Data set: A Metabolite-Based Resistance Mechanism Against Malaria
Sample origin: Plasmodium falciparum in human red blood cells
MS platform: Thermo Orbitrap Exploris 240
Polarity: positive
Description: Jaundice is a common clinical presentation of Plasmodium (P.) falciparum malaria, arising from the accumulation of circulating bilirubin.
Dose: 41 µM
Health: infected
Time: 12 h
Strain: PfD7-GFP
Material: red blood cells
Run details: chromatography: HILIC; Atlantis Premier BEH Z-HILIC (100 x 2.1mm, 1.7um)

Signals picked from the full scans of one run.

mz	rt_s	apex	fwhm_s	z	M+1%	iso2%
93.4945	1035	2.2e5	41	-	-	-
837.4421	1035	2.0e5	22	-	-	-
93.4636	1035	1.9e5	38	-	-	-
887.6436	1035	1.8e5	6	-	-	-
88.5562	1035	1.6e5	40	-	-	-
836.3294	1035	1.6e5	5	-	-	-
842.9990	1035	1.4e5	6	3	230	-
79.0210	1035	1.1e5	13	-	-	-
838.9977	1036	5.6e5	9	-	-	-
721.3827	1036	5.5e5	11	-	-	-
850.4476	1036	4.1e5	9	-	-	-
888.1153	1036	3.9e5	7	-	-	-
894.1124	1036	3.4e5	21	-	-	-
839.0545	1036	3.3e5	20	-	-	-
847.3819	1036	2.8e5	7	-	-	-
798.9992	1036	2.7e5	13	-	-	-
794.9997	1036	2.7e5	34	-	-	-
795.4737	1036	2.6e5	6	-	-	-
840.7747	1036	2.5e5	6	-	-	-
857.6689	1036	2.3e5	35	-	-	-
845.5503	1036	2.3e5	12	-	-	-
805.4233	1036	2.2e5	6	-	-	-
846.9967	1036	2.2e5	28	-	-	-
858.2271	1036	1.8e5	8	-	-	-
723.4783	1036	1.8e5	6	-	-	-
721.5729	1036	1.6e5	6	-	-	-
848.1629	1036	1.6e5	6	-	-	-
98.9679	1036	1.3e5	13	-	-	-
720.5236	1036	1.3e5	6	-	-	-
850.2250	1037	3.4e5	13	3	79	-
886.4675	1037	2.4e5	14	-	-	-
885.5211	1037	2.3e5	34	-	-	-
779.7911	1037	2.3e5	38	-	-	-
805.6348	1037	2.1e5	6	-	-	-
837.3314	1037	1.8e5	12	-	-	-
896.0573	1037	9.6e4	9	-	-	-
797.8423	1038	3.7e5	5	-	-	-
793.9461	1038	3.1e5	5	-	-	-
759.7503	1038	3.0e5	7	-	-	-
857.2681	1038	3.0e5	7	-	-	-
